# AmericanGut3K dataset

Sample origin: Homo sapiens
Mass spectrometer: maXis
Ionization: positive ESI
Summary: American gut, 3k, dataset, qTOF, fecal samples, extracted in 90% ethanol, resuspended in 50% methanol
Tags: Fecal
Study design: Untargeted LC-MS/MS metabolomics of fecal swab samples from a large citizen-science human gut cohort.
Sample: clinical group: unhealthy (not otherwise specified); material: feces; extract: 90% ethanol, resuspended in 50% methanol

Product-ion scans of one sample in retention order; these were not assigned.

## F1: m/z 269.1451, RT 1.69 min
	99.0792, 10
	101.0571, 15
	141.0043, 12
	153.0602, 7
	174.0585, 14
	181.0040, 8
	207.1076, 5
	209.9821, 7
	210.0788, 8
	219.0623, 12
	237.2029, 15
	249.0896, 8
	251.1991, 7
	252.1223, 9
	253.1205, 7
	269.1475, 100

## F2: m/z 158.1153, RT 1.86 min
	87.0648, 5
	106.9933, 24
	116.9724, 8
	124.9980, 14
	136.9456, 8
	140.1015, 6
	141.0926, 7
	145.0063, 7
	158.1165, 100

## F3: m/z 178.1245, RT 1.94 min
	91.0518, 9
	119.0487, 33
	136.0738, 4
	136.1110, 8
	150.0149, 4
	157.0076, 4
	163.0685, 6
	178.1212, 100

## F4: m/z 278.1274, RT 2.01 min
	108.0413, 27
	116.0710, 35
	128.8539, 37
	140.0960, 57
	142.9706, 27
	144.0643, 52
	155.1465, 46
	177.8205, 26
	178.0866, 40
	183.0720, 35
	189.0944, 34
	242.0835, 33
	247.1007, 31
	258.3199, 47
	259.1149, 100
	259.9751, 33
	261.1238, 51
	276.1133, 41

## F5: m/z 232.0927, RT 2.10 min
	86.0959, 100
	93.0620, 5
	118.0857, 5
	133.0781, 6
	141.0480, 5
	148.0780, 10
	164.9800, 5
	184.1355, 4
	232.0927, 17

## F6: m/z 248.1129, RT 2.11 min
	110.9739, 9
	126.0488, 17
	128.0675, 8
	155.9899, 8
	162.0876, 8
	167.1418, 10
	178.0843, 10
	186.0504, 11
	201.8612, 12
	204.0949, 10
	215.0629, 12
	215.0826, 19
	217.0902, 8
	229.0137, 10
	229.0797, 24
	230.1075, 20
	237.0462, 11
	248.1099, 100

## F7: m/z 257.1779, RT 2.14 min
	89.0585, 33
	133.0843, 26
	177.1117, 6
	239.1476, 100
	240.1498, 10

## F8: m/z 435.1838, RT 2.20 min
	163.0912, 10
	177.0876, 7
	195.1106, 8
	197.0544, 7
	217.0915, 7
	221.0829, 7
	236.0858, 10
	287.1106, 12
	304.0883, 8
	373.0344, 10
	392.0740, 9
	392.1346, 7
	397.1172, 8
	409.0933, 10
	414.1108, 7
	416.1967, 8
	433.0976, 7
	435.1842, 100

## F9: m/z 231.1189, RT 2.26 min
	86.0984, 15
	90.9417, 8
	99.9179, 11
	100.9906, 6
	110.0535, 7
	120.0666, 5
	130.0977, 6
	134.0628, 6
	151.0291, 6
	184.0711, 7
	186.1129, 7
	188.0663, 7
	201.0192, 8
	202.0846, 5
	214.1048, 6
	216.1247, 7
	218.0123, 5
	231.1199, 100

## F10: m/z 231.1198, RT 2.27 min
	86.0590, 13
	109.0745, 15
	117.0552, 12
	122.8989, 12
	128.0437, 11
	132.0987, 14
	134.0939, 14
	162.9727, 11
	168.0727, 15
	176.9751, 13
	184.1303, 12
	188.0603, 11
	190.0808, 19
	199.0671, 15
	200.0916, 11
	212.1308, 20
	225.9382, 18
	231.1171, 100

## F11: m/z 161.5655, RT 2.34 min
	115.0738, 24
	126.0425, 52
	132.0536, 30
	139.0513, 100
	143.0669, 53
	145.0156, 17
	148.0586, 85

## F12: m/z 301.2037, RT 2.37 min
	89.0579, 19
	133.0840, 23
	177.1122, 14
	239.1468, 6
	283.1740, 100
	284.1756, 12
	285.1816, 5

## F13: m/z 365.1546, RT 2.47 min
	82.0348, 10
	135.1166, 9
	136.0765, 11
	182.0840, 21
	183.0433, 16
	202.0561, 12
	207.0732, 12
	220.1145, 9
	223.1521, 10
	248.1962, 12
	249.1097, 9
	255.1304, 10
	277.0947, 9
	302.1425, 13
	303.1190, 11
	347.1644, 13
	363.1645, 36
	365.1572, 100

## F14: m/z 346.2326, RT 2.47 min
	89.0589, 41
	133.0848, 43
	177.1113, 17
	327.1997, 100
	328.2026, 25
	344.2277, 4

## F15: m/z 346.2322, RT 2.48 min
	89.0583, 33
	133.0847, 34
	177.1113, 16
	221.1376, 4
	327.2002, 100
	328.2029, 24
	329.2065, 4
	344.2253, 6

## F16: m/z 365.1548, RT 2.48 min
	100.0084, 4
	105.0691, 5
	128.0750, 5
	133.1042, 5
	152.0734, 6
	182.0814, 6
	205.0921, 8
	221.1157, 8
	225.1486, 5
	277.0910, 4
	300.1724, 6
	305.1597, 28
	307.1684, 7
	318.2167, 5
	328.1611, 4
	337.2117, 4
	363.1626, 100
	365.1549, 74

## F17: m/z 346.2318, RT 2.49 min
	89.0586, 32
	133.0846, 40
	177.1103, 17
	221.1367, 5
	327.2001, 100
	328.2028, 26
	329.2048, 5
	344.2276, 6

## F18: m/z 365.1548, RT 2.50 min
	305.1570, 16
	363.1606, 100
	365.1565, 20

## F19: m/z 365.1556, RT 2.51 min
	305.1547, 15
	363.1604, 100
	365.1571, 10

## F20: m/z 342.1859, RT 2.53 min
	89.0594, 32
	103.0357, 5
	121.0833, 5
	133.0843, 41
	137.0299, 5
	167.0341, 6
	177.1137, 8
	219.1225, 5
	239.1535, 12
	262.1142, 6
	266.1375, 6
	283.1729, 6
	297.1651, 7
	306.0475, 7
	308.6700, 5
	317.2941, 5
	327.2005, 100
	328.1968, 5

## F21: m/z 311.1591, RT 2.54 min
	97.0262, 6
	134.0927, 7
	144.1043, 10
	146.0989, 10
	149.0733, 8
	165.1014, 8
	174.1021, 9
	183.1151, 8
	209.1243, 14
	211.1022, 16
	212.0752, 7
	212.1113, 15
	247.0636, 8
	266.0631, 7
	302.1695, 11
	309.0532, 8
	309.1538, 14
	311.1607, 100

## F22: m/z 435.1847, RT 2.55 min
	165.0458, 7
	223.1027, 7
	233.1707, 8
	265.1158, 7
	277.1248, 7
	285.1413, 7
	287.0732, 10
	289.0368, 6
	293.1423, 9
	332.1759, 7
	361.1405, 11
	381.2307, 7
	390.2344, 7
	401.1611, 7
	418.2094, 9
	420.7914, 8
	433.1932, 13
	435.1874, 100

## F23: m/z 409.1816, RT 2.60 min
	83.0479, 4
	101.0573, 5
	146.0579, 6
	167.0784, 4
	173.0724, 5
	183.0713, 6
	251.1159, 5
	252.0822, 6
	276.1079, 4
	277.0667, 6
	279.0901, 5
	292.1434, 4
	357.1545, 4
	363.1639, 5
	393.2083, 6
	407.1458, 5
	407.1891, 29
	409.1811, 100

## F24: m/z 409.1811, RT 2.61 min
	86.0932, 4
	118.1584, 5
	134.0607, 4
	168.0666, 4
	259.0848, 4
	265.1248, 4
	346.1944, 4
	349.1362, 5
	349.1753, 4
	350.1871, 5
	351.1932, 6
	387.8174, 3
	389.0801, 4
	391.1862, 4
	406.1991, 4
	407.1306, 9
	407.1881, 79
	409.1839, 100

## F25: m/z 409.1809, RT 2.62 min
	349.1830, 12
	407.1880, 100
	409.1852, 28

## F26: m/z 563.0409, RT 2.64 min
	149.0663, 4
	156.0152, 8
	166.0474, 4
	167.0871, 4
	241.0843, 4
	290.0980, 5
	290.1313, 5
	293.0131, 100
	294.0186, 13
	295.0072, 7
	312.0215, 6
	330.1604, 4
	341.1103, 4
	395.1539, 5
	481.2630, 11

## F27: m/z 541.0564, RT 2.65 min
	156.0100, 60
	270.9991, 4
	271.0314, 100
	272.0329, 19
	273.0236, 8

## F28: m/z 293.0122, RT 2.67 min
	84.0400, 9
	115.0349, 10
	136.0581, 8
	144.0884, 12
	158.0135, 12
	164.0693, 8
	167.0343, 9
	178.9960, 8
	189.9074, 9
	201.1471, 13
	219.0546, 9
	222.9755, 9
	224.0771, 63
	235.0722, 9
	236.0775, 33
	248.1534, 13
	291.1387, 15
	293.0144, 100

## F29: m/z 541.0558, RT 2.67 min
	156.0107, 56
	157.0146, 5
	271.0303, 100
	272.0310, 11
	273.0313, 6

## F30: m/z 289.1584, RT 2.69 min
	84.0855, 12
	86.0969, 18
	113.0373, 8
	120.0818, 15
	145.0662, 10
	185.0595, 11
	188.0890, 9
	192.0990, 15
	216.1112, 17
	220.0637, 9
	224.0762, 20
	250.0073, 12
	259.0101, 8
	260.1303, 13
	271.2520, 15
	273.0415, 11
	287.2013, 11
	289.1604, 100

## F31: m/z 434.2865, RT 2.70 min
	89.0584, 39
	133.0844, 38
	134.0883, 4
	177.1107, 18
	221.1377, 7
	415.2528, 100
	416.2558, 22
	417.2609, 7
	432.2787, 32

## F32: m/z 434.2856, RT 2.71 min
	89.0585, 31
	133.0844, 34
	177.1108, 17
	221.1372, 6
	415.2531, 100
	416.2563, 22
	417.2582, 5
	432.2797, 33

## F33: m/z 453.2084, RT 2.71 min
	118.9148, 3
	147.1142, 2
	174.0580, 3
	177.1064, 3
	181.0813, 3
	207.0544, 3
	229.0181, 3
	280.1002, 3
	297.9988, 3
	325.1237, 2
	343.0513, 3
	361.1283, 3
	391.0143, 3
	406.8966, 2
	428.0027, 2
	451.2163, 16
	451.3149, 3
	453.2100, 100

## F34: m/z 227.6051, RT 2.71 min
	97.0631, 15
	142.9727, 14
	143.0066, 13
	145.0148, 28
	148.0572, 15
	149.0545, 13
	152.0646, 23
	161.0632, 100
	162.0643, 12
	180.1001, 13
	183.0804, 17
	189.0438, 21
	199.0792, 21
	205.0462, 15
	205.0941, 47
	207.0556, 53
	209.1257, 17
	225.0644, 23

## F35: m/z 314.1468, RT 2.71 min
	134.0876, 12
	144.0784, 26
	145.0806, 31
	146.0947, 10
	147.0408, 10
	166.0878, 20
	201.1157, 10
	210.1377, 11
	217.0897, 38
	227.0905, 9
	231.1382, 9
	247.0937, 11
	270.0744, 11
	270.1626, 21
	291.1440, 13
	297.1376, 10
	312.1734, 16
	314.1470, 100

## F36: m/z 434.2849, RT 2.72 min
	89.0586, 31
	133.0845, 33
	177.1106, 19
	221.1364, 6
	415.2529, 100
	416.2564, 25
	417.2579, 6
	432.2791, 34

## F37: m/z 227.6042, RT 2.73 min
	96.9722, 20
	126.0438, 19
	144.0051, 12
	145.0149, 43
	150.0821, 17
	161.0628, 79
	163.0316, 73
	176.0989, 18
	176.1372, 16
	181.0055, 18
	181.0404, 25
	183.0722, 55
	183.1130, 25
	186.9541, 12
	189.0454, 20
	197.1061, 19
	205.0909, 100
	207.0524, 26

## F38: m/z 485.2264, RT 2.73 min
	95.0457, 6
	115.0548, 7
	131.0936, 8
	172.0777, 6
	180.1037, 11
	182.1141, 15
	271.1782, 7
	295.1617, 9
	298.1500, 8
	307.2110, 7
	340.1565, 7
	350.1970, 9
	363.1978, 7
	408.2022, 8
	415.2722, 7
	423.2279, 100
	424.2355, 16
	482.1623, 7

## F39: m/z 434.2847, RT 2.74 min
	89.0585, 28
	133.0844, 33
	177.1107, 19
	221.1366, 6
	415.2528, 100
	416.2568, 24
	417.2575, 5
	432.2794, 36

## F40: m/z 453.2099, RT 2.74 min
	393.2083, 15
	394.2093, 5
	451.2149, 100
	453.2124, 40

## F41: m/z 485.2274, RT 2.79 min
	180.0996, 5
	363.2026, 4
	423.2230, 24
	424.2303, 6
	467.2165, 16
	468.2170, 4
	482.2671, 100
	483.2655, 29

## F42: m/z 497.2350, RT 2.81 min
	171.1469, 3
	230.1444, 3
	253.1352, 7
	254.0176, 2
	265.1020, 9
	266.1028, 3
	287.0933, 3
	304.9322, 3
	306.1772, 3
	436.2371, 3
	446.1851, 3
	477.2923, 3
	478.1515, 3
	482.2435, 3
	494.2204, 3
	495.1497, 3
	495.2404, 24
	497.2356, 100

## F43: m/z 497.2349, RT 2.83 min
	187.1068, 5
	265.1008, 6
	437.2337, 8
	495.2397, 97
	497.2350, 100

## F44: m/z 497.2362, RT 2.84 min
	437.2395, 9
	477.2959, 6
	495.2412, 100
	497.2383, 31

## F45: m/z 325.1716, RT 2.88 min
	116.9505, 7
	117.0907, 9
	124.0711, 6
	126.0683, 6
	136.0736, 18
	153.0375, 6
	164.0692, 100
	165.0690, 15
	166.0950, 6
	182.0797, 88
	183.0858, 17
	193.1340, 7
	194.1236, 5
	205.0496, 5
	296.1452, 6
	306.1150, 6
	308.0879, 6
	325.1714, 23

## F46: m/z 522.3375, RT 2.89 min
	89.0587, 37
	133.0844, 41
	177.1107, 19
	221.1370, 7
	503.3063, 100
	504.3100, 21
	505.3115, 6
	520.3334, 93
	522.3383, 5

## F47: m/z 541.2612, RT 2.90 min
	131.0652, 3
	146.0620, 2
	152.0897, 2
	167.1152, 2
	204.1448, 2
	243.0278, 2
	256.1566, 2
	310.0511, 3
	327.2274, 3
	346.2418, 2
	379.2025, 3
	401.0858, 3
	407.1204, 2
	443.0823, 2
	457.1193, 3
	497.9580, 2
	539.2693, 14
	541.2634, 100

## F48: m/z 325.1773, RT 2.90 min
	126.0909, 6
	131.0821, 4
	132.8682, 5
	136.0741, 26
	137.0771, 6
	156.0960, 4
	164.0707, 83
	165.0738, 13
	174.0275, 4
	182.0797, 100
	183.0815, 15
	264.1275, 4
	268.2600, 4
	321.1370, 5

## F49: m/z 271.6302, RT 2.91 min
	89.0586, 25
	121.0656, 27
	125.0936, 32
	152.0673, 24
	156.0969, 25
	161.0643, 35
	164.0340, 29
	171.0335, 27
	172.0751, 32
	183.0703, 49
	189.0384, 62
	192.9118, 24
	207.0518, 34
	211.9356, 28
	233.0658, 100
	249.1177, 83
	251.0794, 31
	255.2502, 25

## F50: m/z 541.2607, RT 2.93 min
	481.2605, 18
	539.2648, 100
	541.2629, 59

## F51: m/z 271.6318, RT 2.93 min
	145.0634, 29
	177.0440, 38
	181.0402, 59
	189.0401, 37
	196.0833, 34
	201.0618, 32
	205.0882, 85
	205.8621, 42
	207.0519, 100
	210.9912, 27
	218.0990, 42
	227.1047, 26
	233.0639, 41
	249.1115, 33
	251.0864, 79
	253.1003, 38
	263.1400, 37
	270.0485, 33

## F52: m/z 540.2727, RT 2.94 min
	192.1014, 6
	195.0331, 7
	197.1264, 6
	252.1030, 6
	257.0890, 8
	299.0431, 6
	313.1128, 6
	364.1406, 6
	387.6897, 11
	397.0846, 6
	481.2607, 40
	482.2443, 10
	482.2785, 8
	483.2793, 16
	525.3145, 6
	537.2469, 7
	537.3210, 6
	540.2723, 100

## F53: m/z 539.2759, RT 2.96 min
	141.0546, 4
	186.0862, 4
	221.0512, 4
	224.1044, 5
	247.0906, 8
	252.1002, 5
	270.1032, 4
	281.1663, 6
	288.0972, 5
	325.0607, 4
	344.0728, 4
	359.1273, 4
	479.2469, 12
	481.2693, 16
	483.0642, 4
	523.3210, 5
	537.2523, 13
	539.2690, 100

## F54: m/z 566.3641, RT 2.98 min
	89.0585, 28
	133.0847, 27
	177.1105, 11
	221.1380, 4
	547.3323, 61
	548.3364, 17
	549.3378, 4
	564.3583, 100
	566.3653, 6

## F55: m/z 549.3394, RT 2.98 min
	87.0422, 10
	89.0585, 87
	133.0848, 95
	134.0873, 5
	175.0951, 8
	177.1107, 51
	221.1374, 18
	265.1623, 6
	283.1732, 6
	309.1885, 10
	459.2790, 6
	503.3045, 5
	547.3322, 100
	549.3351, 7

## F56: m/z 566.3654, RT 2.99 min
	89.0584, 25
	133.0846, 27
	177.1105, 13
	547.3320, 62
	548.3350, 16
	549.3376, 4
	564.3589, 100
	566.3654, 5

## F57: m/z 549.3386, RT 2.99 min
	87.0421, 9
	89.0587, 85
	131.0679, 6
	133.0848, 92
	134.0872, 9
	175.0943, 7
	177.1108, 50
	178.1143, 4
	221.1378, 19
	265.1641, 8
	309.1873, 8
	327.2007, 5
	503.3049, 5
	547.3325, 100
	549.3392, 5

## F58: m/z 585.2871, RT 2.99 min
	208.9214, 2
	212.1012, 3
	254.1515, 2
	260.1295, 3
	312.1537, 2
	424.2153, 2
	444.7381, 3
	510.2453, 3
	522.9150, 2
	525.2937, 6
	532.1866, 3
	538.6860, 2
	541.2099, 2
	582.2195, 3
	582.2711, 3
	583.2416, 4
	583.2931, 40
	585.2909, 100

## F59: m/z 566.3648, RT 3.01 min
	89.0588, 25
	133.0844, 24
	177.1103, 12
	547.3318, 61
	548.3360, 15
	549.3378, 4
	564.3594, 100
	566.3682, 5

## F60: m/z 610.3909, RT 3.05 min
	89.0584, 32
	133.0844, 34
	177.1104, 13
	591.3599, 43
	592.3619, 13
	608.3856, 100
	610.3895, 6
